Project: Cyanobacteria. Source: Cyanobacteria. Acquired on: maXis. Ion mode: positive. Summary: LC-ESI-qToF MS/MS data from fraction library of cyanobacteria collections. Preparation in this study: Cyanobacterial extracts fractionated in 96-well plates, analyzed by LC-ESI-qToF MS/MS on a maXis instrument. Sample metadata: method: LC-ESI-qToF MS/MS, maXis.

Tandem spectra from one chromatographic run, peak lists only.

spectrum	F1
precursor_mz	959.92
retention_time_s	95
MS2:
(101.39, 8)
(339.47, 6)
(399.31, 6)
(432.42, 5)
(433.98, 5)
(442.48, 6)
(456.82, 5)
(461.88, 7)
(538.77, 5)
(625.92, 5)
(658.70, 5)
(709.22, 5)
(774.94, 6)
(794.68, 5)
(854.18, 6)
(956.97, 5)
(958.01, 6)
(959.96, 100)

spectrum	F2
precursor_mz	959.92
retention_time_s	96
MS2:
(359.34, 6)
(416.38, 5)
(423.01, 6)
(442.33, 6)
(458.52, 8)
(511.09, 5)
(597.03, 6)
(622.77, 7)
(710.88, 5)
(776.64, 6)
(826.99, 6)
(841.27, 6)
(899.73, 5)
(941.00, 5)
(941.06, 8)
(957.98, 8)
(959.88, 5)
(959.97, 100)

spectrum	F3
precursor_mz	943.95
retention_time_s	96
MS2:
(352.08, 8)
(583.68, 8)
(700.65, 7)
(806.11, 7)
(817.68, 7)
(879.08, 7)
(940.79, 7)
(941.00, 10)
(943.99, 100)
(944.20, 5)

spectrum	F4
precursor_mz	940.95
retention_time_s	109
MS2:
(321.90, 73)
(352.86, 100)
(432.93, 76)
(510.00, 90)
(633.01, 63)
(639.84, 61)
(674.89, 64)
(818.08, 66)
(841.17, 59)
(878.72, 71)
(938.98, 63)

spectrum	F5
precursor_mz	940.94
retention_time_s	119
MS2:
(263.13, 95)
(363.51, 64)
(368.47, 73)
(442.99, 100)
(498.49, 95)
(579.82, 80)
(765.72, 78)
(834.70, 87)
(840.61, 64)
(881.21, 65)
(886.00, 65)
(903.04, 65)
(922.99, 62)

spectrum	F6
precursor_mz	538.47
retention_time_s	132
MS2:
(480.48, 9)
(480.99, 6)
(489.49, 15)
(498.49, 62)
(499.00, 8)
(499.49, 8)
(500.99, 9)
(507.50, 35)
(508.00, 15)
(510.00, 35)
(510.50, 10)
(519.00, 26)
(519.49, 59)
(519.99, 11)
(520.49, 7)
(528.49, 100)
(529.00, 28)
(529.49, 6)

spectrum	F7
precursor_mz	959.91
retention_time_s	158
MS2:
(241.10, 7)
(262.07, 5)
(401.56, 5)
(457.16, 5)
(509.90, 5)
(783.95, 5)
(826.30, 5)
(848.81, 8)
(870.68, 5)
(921.99, 5)
(927.59, 6)
(940.99, 5)
(958.00, 5)
(959.97, 100)
(960.10, 5)

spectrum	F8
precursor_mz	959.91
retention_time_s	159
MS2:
(214.14, 7)
(470.88, 8)
(507.49, 7)
(596.62, 7)
(688.34, 11)
(710.81, 7)
(737.66, 7)
(812.74, 10)
(841.40, 7)
(854.22, 7)
(880.64, 8)
(882.64, 8)
(901.97, 8)
(922.37, 7)
(959.97, 100)
(960.07, 11)
(960.14, 8)
(960.19, 8)

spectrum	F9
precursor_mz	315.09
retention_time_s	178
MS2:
(80.38, 7)
(101.58, 5)
(124.17, 6)
(147.13, 6)
(160.52, 6)
(179.56, 5)
(193.14, 5)
(207.11, 6)
(217.10, 6)
(227.05, 5)
(227.10, 5)
(230.97, 5)
(239.09, 6)
(260.69, 7)
(299.20, 7)
(313.16, 11)
(315.11, 100)
(315.23, 24)

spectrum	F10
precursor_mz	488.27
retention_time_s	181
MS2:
(102.43, 5)
(225.09, 6)
(247.11, 7)
(293.20, 5)
(311.16, 5)
(347.61, 5)
(356.91, 5)
(412.21, 5)
(413.27, 8)
(414.27, 7)
(416.69, 6)
(426.98, 5)
(450.60, 7)
(470.28, 13)
(473.27, 6)
(486.18, 5)
(488.05, 5)
(488.30, 100)

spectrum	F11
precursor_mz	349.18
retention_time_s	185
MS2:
(46.80, 9)
(106.99, 9)
(135.08, 15)
(143.09, 10)
(165.05, 10)
(207.10, 15)
(226.08, 10)
(237.08, 12)
(237.16, 11)
(251.15, 9)
(255.06, 11)
(264.17, 10)
(266.07, 10)
(269.14, 11)
(302.89, 12)
(307.13, 9)
(347.18, 30)
(349.20, 100)

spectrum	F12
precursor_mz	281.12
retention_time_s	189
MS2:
(131.09, 5)
(138.97, 6)
(143.38, 6)
(153.13, 6)
(183.07, 6)
(203.11, 15)
(208.53, 5)
(208.85, 6)
(215.10, 5)
(221.12, 6)
(224.09, 6)
(228.09, 5)
(239.06, 10)
(249.11, 7)
(267.03, 6)
(273.36, 5)
(279.19, 13)
(281.14, 100)

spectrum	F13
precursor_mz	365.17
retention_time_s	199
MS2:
(79.47, 4)
(135.04, 6)
(137.06, 4)
(195.10, 8)
(205.08, 16)
(206.13, 6)
(207.10, 100)
(208.10, 17)
(261.15, 38)
(262.15, 8)
(263.12, 6)
(278.15, 6)
(301.14, 7)
(319.15, 21)
(320.16, 5)
(331.19, 7)
(363.18, 4)
(365.19, 25)

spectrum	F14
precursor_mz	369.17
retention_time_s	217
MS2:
(79.22, 6)
(109.03, 6)
(141.29, 6)
(207.10, 12)
(221.12, 10)
(222.11, 9)
(223.13, 6)
(232.93, 6)
(251.12, 17)
(257.11, 6)
(279.12, 13)
(308.58, 6)
(317.20, 7)
(325.14, 13)
(329.12, 6)
(333.21, 8)
(367.21, 37)
(369.19, 100)

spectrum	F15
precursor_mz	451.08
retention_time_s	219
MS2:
(107.08, 9)
(123.05, 9)
(171.04, 9)
(190.10, 9)
(195.45, 10)
(221.09, 9)
(222.06, 10)
(229.07, 8)
(273.10, 9)
(275.11, 11)
(303.15, 9)
(341.24, 14)
(359.12, 9)
(403.27, 9)
(407.11, 9)
(418.52, 10)
(428.35, 12)
(451.10, 100)

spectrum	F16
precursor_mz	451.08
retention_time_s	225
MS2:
(135.08, 2)
(138.03, 2)
(149.02, 2)
(158.97, 2)
(191.06, 2)
(243.68, 2)
(286.54, 2)
(331.15, 2)
(332.18, 2)
(346.11, 2)
(399.22, 2)
(400.27, 2)
(413.26, 2)
(422.65, 2)
(448.09, 3)
(451.00, 2)
(451.04, 2)
(451.10, 100)

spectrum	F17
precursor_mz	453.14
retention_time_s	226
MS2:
(155.06, 5)
(158.93, 5)
(179.03, 6)
(218.06, 5)
(237.08, 5)
(241.06, 5)
(266.11, 5)
(287.12, 5)
(300.89, 5)
(306.87, 5)
(367.21, 5)
(389.90, 6)
(411.17, 5)
(433.63, 5)
(451.10, 36)
(451.25, 6)
(453.11, 13)
(453.17, 100)

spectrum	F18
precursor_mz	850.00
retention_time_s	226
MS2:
(135.06, 8)
(226.95, 8)
(227.93, 7)
(231.10, 7)
(265.14, 9)
(349.43, 10)
(375.20, 8)
(402.17, 7)
(427.11, 8)
(432.94, 8)
(436.85, 8)
(437.19, 100)
(438.19, 54)
(517.95, 7)
(686.78, 7)
(752.87, 7)
(807.99, 18)
(850.06, 13)

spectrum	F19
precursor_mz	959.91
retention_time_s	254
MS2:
(158.97, 4)
(275.16, 4)
(335.17, 5)
(421.14, 4)
(512.07, 5)
(527.40, 5)
(585.10, 5)
(604.12, 5)
(619.74, 7)
(628.11, 5)
(788.39, 6)
(830.68, 6)
(838.78, 5)
(846.68, 5)
(922.63, 5)
(929.83, 5)
(959.97, 100)
(960.15, 5)

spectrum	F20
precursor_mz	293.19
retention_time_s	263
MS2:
(91.05, 9)
(149.03, 9)
(158.97, 9)
(160.13, 12)
(161.14, 13)
(187.39, 10)
(199.07, 11)
(216.04, 11)
(219.11, 9)
(255.11, 10)
(258.21, 9)
(269.08, 10)
(273.22, 13)
(274.23, 13)
(275.20, 9)
(291.19, 24)
(293.21, 100)
(293.25, 48)

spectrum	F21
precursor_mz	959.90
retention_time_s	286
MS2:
(190.95, 7)
(226.95, 12)
(268.97, 6)
(287.12, 6)
(608.64, 6)
(614.06, 6)
(641.07, 5)
(685.45, 6)
(702.08, 6)
(728.18, 6)
(820.95, 5)
(850.42, 6)
(875.44, 6)
(896.58, 8)
(900.85, 7)
(915.35, 6)
(922.61, 6)
(959.96, 100)

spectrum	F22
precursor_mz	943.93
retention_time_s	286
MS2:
(135.05, 8)
(235.13, 8)
(260.45, 11)
(371.17, 12)
(377.48, 11)
(422.16, 8)
(437.19, 9)
(462.96, 9)
(563.19, 9)
(666.94, 7)
(689.31, 7)
(863.51, 9)
(866.07, 8)
(882.69, 7)
(900.17, 8)
(943.70, 10)
(943.99, 100)
(944.15, 5)

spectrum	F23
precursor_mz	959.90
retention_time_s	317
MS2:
(158.96, 6)
(343.18, 5)
(343.21, 5)
(344.12, 7)
(371.19, 5)
(466.85, 6)
(743.71, 5)
(779.82, 6)
(800.68, 6)
(814.28, 7)
(836.26, 6)
(837.92, 6)
(905.41, 6)
(910.39, 5)
(911.18, 5)
(940.88, 5)
(959.83, 5)
(959.97, 100)

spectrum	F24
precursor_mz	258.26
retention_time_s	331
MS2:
(70.88, 7)
(95.56, 8)
(135.11, 9)
(137.10, 7)
(137.25, 7)
(156.27, 8)
(171.07, 7)
(179.96, 7)
(189.16, 14)
(201.07, 7)
(210.99, 7)
(237.10, 7)
(239.16, 8)
(256.14, 8)
(256.26, 18)
(258.13, 8)
(258.25, 13)
(258.28, 100)

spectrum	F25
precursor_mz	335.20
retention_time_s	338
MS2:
(47.55, 11)
(121.03, 11)
(135.08, 13)
(199.13, 11)
(206.13, 25)
(207.10, 33)
(235.14, 12)
(247.13, 100)
(248.13, 36)
(250.93, 12)
(251.10, 20)
(269.11, 12)
(278.22, 20)
(297.91, 13)
(311.99, 15)
(317.21, 33)
(318.21, 19)
(335.22, 49)

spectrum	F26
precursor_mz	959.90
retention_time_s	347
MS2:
(135.05, 5)
(214.49, 5)
(226.95, 4)
(363.94, 6)
(399.05, 4)
(589.77, 5)
(628.82, 5)
(787.01, 8)
(821.76, 5)
(847.98, 5)
(851.07, 5)
(853.74, 5)
(876.71, 5)
(902.81, 5)
(933.63, 5)
(936.36, 6)
(943.41, 6)
(959.96, 100)

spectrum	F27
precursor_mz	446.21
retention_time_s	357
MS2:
(170.47, 3)
(178.12, 2)
(195.07, 2)
(267.12, 2)
(275.76, 2)
(320.12, 2)
(337.19, 2)
(345.20, 2)
(366.16, 2)
(396.90, 2)
(402.16, 2)
(406.59, 2)
(410.27, 2)
(411.28, 3)
(429.23, 2)
(444.12, 2)
(446.11, 2)
(446.24, 100)

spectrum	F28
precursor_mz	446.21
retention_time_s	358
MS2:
(162.10, 1)
(176.11, 1)
(378.77, 1)
(396.13, 1)
(409.33, 1)
(410.27, 1)
(411.27, 1)
(446.18, 1)
(446.24, 100)

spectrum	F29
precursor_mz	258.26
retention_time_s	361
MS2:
(68.03, 5)
(125.10, 6)
(128.04, 5)
(133.01, 5)
(188.99, 6)
(189.54, 7)
(206.62, 6)
(209.09, 6)
(210.57, 7)
(213.94, 6)
(216.93, 5)
(221.16, 7)
(231.58, 7)
(232.58, 8)
(234.61, 5)
(252.43, 5)
(256.30, 33)
(258.28, 100)

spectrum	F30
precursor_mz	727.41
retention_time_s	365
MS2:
(52.29, 4)
(220.93, 5)
(225.16, 4)
(226.95, 4)
(288.92, 5)
(371.16, 4)
(410.82, 4)
(414.27, 4)
(418.30, 5)
(431.91, 4)
(450.19, 4)
(551.15, 4)
(618.93, 5)
(631.91, 4)
(656.32, 4)
(662.59, 5)
(667.78, 5)
(727.46, 100)

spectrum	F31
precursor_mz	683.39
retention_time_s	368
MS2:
(109.10, 4)
(184.11, 4)
(199.15, 4)
(226.95, 4)
(230.11, 3)
(256.47, 3)
(257.07, 3)
(259.12, 4)
(262.92, 3)
(309.13, 3)
(369.04, 3)
(369.15, 5)
(371.16, 7)
(387.09, 3)
(503.98, 3)
(596.27, 3)
(645.01, 4)
(683.43, 100)

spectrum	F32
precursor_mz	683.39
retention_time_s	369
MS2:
(131.06, 2)
(158.96, 2)
(263.17, 2)
(317.50, 2)
(371.16, 6)
(372.17, 2)
(439.16, 2)
(493.52, 2)
(546.98, 2)
(562.81, 2)
(594.08, 3)
(617.83, 2)
(675.47, 2)
(680.48, 2)
(680.70, 2)
(683.34, 3)
(683.43, 100)
(683.55, 3)

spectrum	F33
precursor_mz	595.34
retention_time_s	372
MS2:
(111.12, 2)
(129.73, 2)
(214.12, 3)
(229.10, 2)
(239.10, 3)
(259.11, 3)
(343.88, 3)
(356.24, 3)
(360.88, 3)
(382.13, 2)
(391.21, 3)
(454.69, 2)
(460.91, 3)
(479.24, 3)
(534.16, 2)
(550.13, 2)
(592.36, 2)
(595.38, 100)

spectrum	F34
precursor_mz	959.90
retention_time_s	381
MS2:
(217.05, 5)
(226.95, 14)
(227.07, 5)
(258.93, 5)
(312.47, 6)
(364.93, 6)
(365.05, 5)
(424.90, 5)
(554.77, 5)
(611.27, 5)
(681.55, 6)
(825.33, 5)
(840.74, 6)
(849.15, 6)
(858.01, 5)
(884.00, 6)
(959.96, 100)
(960.10, 5)

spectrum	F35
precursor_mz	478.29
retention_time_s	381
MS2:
(133.09, 10)
(155.03, 8)
(159.00, 6)
(174.89, 8)
(234.93, 6)
(264.14, 6)
(307.24, 6)
(333.03, 7)
(335.27, 6)
(336.16, 6)
(336.21, 8)
(380.13, 7)
(433.31, 6)
(434.27, 6)
(448.29, 7)
(450.28, 8)
(456.21, 6)
(478.32, 100)

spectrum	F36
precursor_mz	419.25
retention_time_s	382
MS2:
(193.01, 4)
(212.06, 3)
(214.08, 3)
(217.52, 4)
(297.45, 3)
(320.90, 3)
(333.16, 3)
(335.19, 5)
(340.24, 3)
(344.71, 3)
(347.79, 3)
(350.89, 3)
(359.22, 5)
(381.78, 3)
(382.09, 3)
(385.21, 3)
(419.19, 25)
(419.28, 100)

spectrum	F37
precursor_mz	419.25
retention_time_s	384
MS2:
(119.24, 9)
(122.11, 8)
(143.09, 8)
(171.06, 6)
(192.08, 7)
(232.92, 8)
(247.08, 8)
(280.06, 9)
(285.59, 8)
(288.42, 6)
(319.23, 9)
(328.67, 6)
(338.22, 9)
(370.33, 8)
(371.21, 11)
(397.22, 9)
(419.18, 34)
(419.28, 100)

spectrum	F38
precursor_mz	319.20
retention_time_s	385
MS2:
(134.26, 6)
(155.03, 4)
(188.12, 6)
(231.17, 5)
(263.24, 5)
(301.22, 4)
(301.24, 5)
(317.20, 8)
(319.17, 4)
(319.22, 100)

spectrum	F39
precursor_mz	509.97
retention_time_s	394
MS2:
(137.13, 7)
(226.95, 7)
(230.03, 8)
(233.18, 7)
(235.14, 7)
(257.26, 8)
(327.20, 7)
(367.12, 7)
(367.17, 10)
(393.22, 9)
(401.87, 8)
(439.20, 7)
(450.87, 10)
(464.81, 9)
(476.28, 8)
(486.90, 9)
(507.33, 100)
(508.33, 31)

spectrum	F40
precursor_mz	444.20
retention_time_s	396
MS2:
(132.99, 3)
(149.06, 4)
(162.18, 3)
(166.09, 3)
(203.15, 4)
(222.87, 3)
(305.93, 4)
(337.04, 4)
(355.65, 4)
(398.34, 4)
(403.93, 4)
(408.25, 6)
(410.23, 6)
(424.20, 4)
(440.24, 4)
(441.76, 4)
(442.26, 7)
(444.23, 100)

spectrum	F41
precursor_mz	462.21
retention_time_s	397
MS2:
(144.85, 5)
(188.92, 6)
(239.10, 7)
(242.98, 7)
(257.98, 5)
(290.28, 5)
(293.21, 5)
(300.92, 5)
(335.87, 5)
(338.16, 6)
(345.88, 5)
(374.60, 5)
(383.16, 7)
(420.71, 5)
(421.18, 5)
(423.14, 5)
(460.21, 5)
(462.24, 100)

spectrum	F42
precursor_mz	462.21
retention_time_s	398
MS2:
(111.21, 1)
(199.09, 1)
(205.10, 2)
(219.10, 2)
(265.03, 1)
(337.16, 3)
(338.15, 1)
(347.23, 1)
(360.59, 1)
(377.19, 1)
(392.88, 1)
(413.09, 1)
(425.16, 1)
(431.90, 1)
(433.18, 1)
(459.33, 1)
(460.20, 4)
(462.24, 100)

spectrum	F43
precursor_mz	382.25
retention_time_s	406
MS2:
(119.05, 5)
(137.06, 5)
(138.06, 5)
(151.15, 5)
(176.94, 5)
(195.10, 5)
(216.93, 5)
(218.87, 5)
(225.87, 5)
(247.14, 7)
(253.09, 5)
(281.14, 5)
(310.18, 5)
(334.89, 5)
(342.39, 6)
(359.24, 5)
(382.27, 100)
(382.37, 5)

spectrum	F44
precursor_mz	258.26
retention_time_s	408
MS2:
(47.13, 6)
(62.41, 8)
(157.10, 6)
(171.00, 8)
(171.07, 6)
(180.01, 6)
(188.07, 7)
(207.17, 6)
(224.57, 9)
(229.74, 6)
(230.09, 7)
(236.16, 7)
(239.15, 7)
(240.27, 6)
(242.87, 7)
(243.17, 7)
(256.26, 14)
(258.28, 100)

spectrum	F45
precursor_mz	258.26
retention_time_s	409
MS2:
(72.50, 7)
(108.07, 7)
(113.94, 11)
(120.99, 7)
(131.00, 7)
(163.14, 9)
(165.17, 7)
(178.98, 14)
(193.69, 7)
(214.01, 7)
(215.20, 16)
(216.21, 7)
(219.10, 9)
(233.05, 9)
(233.48, 8)
(256.00, 8)
(256.26, 22)
(258.28, 100)

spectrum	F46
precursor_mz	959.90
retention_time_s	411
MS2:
(135.00, 7)
(158.96, 5)
(226.95, 10)
(317.95, 6)
(362.94, 5)
(392.27, 6)
(398.90, 5)
(608.08, 7)
(611.79, 6)
(670.82, 7)
(673.06, 6)
(728.68, 6)
(824.44, 5)
(888.79, 6)
(891.31, 5)
(893.22, 5)
(896.18, 6)
(959.96, 100)

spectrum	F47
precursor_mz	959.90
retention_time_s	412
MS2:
(135.00, 7)
(226.95, 8)
(447.62, 7)
(565.31, 7)
(565.76, 6)
(648.75, 6)
(752.76, 6)
(847.85, 6)
(854.24, 6)
(858.62, 6)
(876.70, 6)
(879.86, 6)
(899.72, 7)
(915.71, 6)
(915.95, 9)
(916.91, 6)
(921.09, 6)
(959.96, 100)

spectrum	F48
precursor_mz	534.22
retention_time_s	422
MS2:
(57.00, 5)
(164.07, 5)
(216.92, 4)
(327.16, 5)
(330.93, 5)
(333.16, 5)
(336.86, 5)
(354.87, 5)
(424.24, 5)
(432.22, 5)
(444.85, 5)
(462.89, 4)
(471.98, 4)
(485.33, 6)
(531.38, 14)
(532.33, 4)
(532.39, 8)
(534.26, 100)

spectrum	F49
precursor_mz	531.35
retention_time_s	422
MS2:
(128.95, 46)
(159.18, 62)
(226.95, 100)
(330.91, 53)
(379.08, 41)
(398.90, 38)
(416.84, 40)
(420.86, 49)
(443.20, 43)
(463.92, 41)
(471.85, 41)
(497.33, 41)
(510.83, 50)
(514.26, 50)
(528.31, 57)
(528.46, 44)
(531.34, 39)
(531.39, 74)

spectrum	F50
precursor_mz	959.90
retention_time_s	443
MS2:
(130.04, 6)
(226.95, 7)
(295.95, 6)
(321.14, 7)
(423.89, 8)
(498.90, 6)
(537.92, 6)
(583.33, 9)
(651.33, 6)
(714.86, 9)
(757.30, 7)
(770.58, 8)
(782.99, 6)
(808.39, 8)
(884.23, 6)
(886.32, 6)
(926.90, 8)
(959.96, 100)

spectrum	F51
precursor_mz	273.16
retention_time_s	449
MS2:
(50.63, 7)
(124.12, 6)
(150.67, 5)
(173.16, 8)
(194.59, 6)
(212.23, 6)
(214.13, 6)
(221.15, 7)
(222.31, 6)
(229.22, 10)
(230.22, 14)
(231.17, 6)
(231.22, 6)
(249.23, 6)
(270.31, 7)
(273.14, 7)
(273.18, 100)
(273.31, 6)

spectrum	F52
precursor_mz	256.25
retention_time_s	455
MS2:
(63.17, 3)
(82.70, 3)
(102.09, 3)
(122.44, 5)
(123.12, 3)
(125.10, 3)
(171.58, 3)
(185.57, 3)
(186.19, 3)
(195.02, 3)
(196.10, 4)
(208.61, 3)
(225.09, 3)
(245.74, 3)
(245.95, 3)
(254.24, 3)
(256.22, 3)
(256.26, 100)

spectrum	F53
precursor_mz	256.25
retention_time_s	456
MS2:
(76.39, 5)
(101.70, 5)
(113.06, 4)
(119.08, 4)
(125.09, 4)
(150.42, 4)
(194.88, 5)
(195.14, 5)
(195.91, 4)
(197.03, 4)
(197.12, 5)
(214.59, 4)
(214.63, 6)
(218.97, 5)
(223.59, 5)
(239.13, 6)
(245.43, 5)
(256.26, 100)

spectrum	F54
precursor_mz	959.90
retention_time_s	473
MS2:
(107.96, 5)
(115.41, 5)
(130.04, 5)
(152.07, 6)
(158.97, 7)
(226.95, 6)
(288.20, 7)
(288.92, 5)
(356.92, 5)
(562.87, 5)
(686.80, 6)
(779.80, 5)
(789.15, 6)
(849.29, 5)
(889.78, 5)
(921.30, 6)
(938.33, 5)
(959.96, 100)

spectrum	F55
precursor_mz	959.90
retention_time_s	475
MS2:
(147.99, 9)
(158.96, 8)
(226.95, 24)
(356.03, 10)
(521.09, 10)
(580.30, 9)
(636.66, 14)
(694.84, 11)
(714.83, 10)
(736.74, 14)
(799.45, 10)
(824.55, 9)
(841.67, 9)
(855.25, 12)
(864.80, 10)
(889.00, 11)
(942.87, 9)
(959.96, 100)

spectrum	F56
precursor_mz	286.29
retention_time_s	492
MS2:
(91.54, 4)
(135.05, 4)
(156.06, 3)
(186.89, 4)
(187.79, 3)
(201.19, 4)
(220.92, 5)
(221.04, 4)
(222.01, 5)
(224.14, 3)
(243.23, 2)
(244.92, 4)
(251.24, 4)
(284.23, 3)
(284.29, 6)
(284.33, 4)
(286.31, 100)
(286.35, 7)

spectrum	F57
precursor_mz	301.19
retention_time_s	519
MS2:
(95.08, 6)
(99.12, 6)
(109.10, 6)
(151.10, 6)
(153.69, 6)
(185.29, 8)
(185.91, 6)
(189.72, 6)
(199.61, 6)
(236.24, 6)
(239.23, 6)
(240.24, 6)
(257.25, 38)
(258.25, 69)
(259.25, 11)
(276.26, 7)
(301.17, 11)
(301.21, 100)

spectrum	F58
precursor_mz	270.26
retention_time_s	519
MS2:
(61.47, 5)
(67.18, 5)
(164.94, 6)
(172.10, 4)
(181.13, 4)
(185.25, 4)
(193.63, 5)
(210.44, 4)
(223.21, 4)
(248.05, 5)
(268.26, 4)
(268.30, 5)
(270.14, 5)
(270.28, 100)
(270.31, 12)

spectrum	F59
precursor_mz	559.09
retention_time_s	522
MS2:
(56.05, 9)
(106.08, 8)
(182.05, 8)
(270.77, 11)
(276.09, 9)
(277.77, 8)
(278.21, 8)
(299.21, 10)
(299.52, 9)
(301.21, 100)
(302.21, 22)
(306.20, 10)
(420.89, 8)
(426.27, 10)
(526.31, 9)
(557.38, 9)
(559.13, 10)
(559.49, 9)

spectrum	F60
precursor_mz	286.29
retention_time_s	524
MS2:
(66.50, 3)
(111.12, 3)
(141.17, 3)
(147.97, 3)
(169.06, 5)
(173.15, 3)
(175.08, 3)
(193.44, 3)
(200.92, 3)
(218.04, 3)
(220.94, 3)
(245.94, 4)
(249.19, 4)
(251.01, 3)
(268.32, 3)
(284.29, 11)
(284.32, 4)
(286.31, 100)
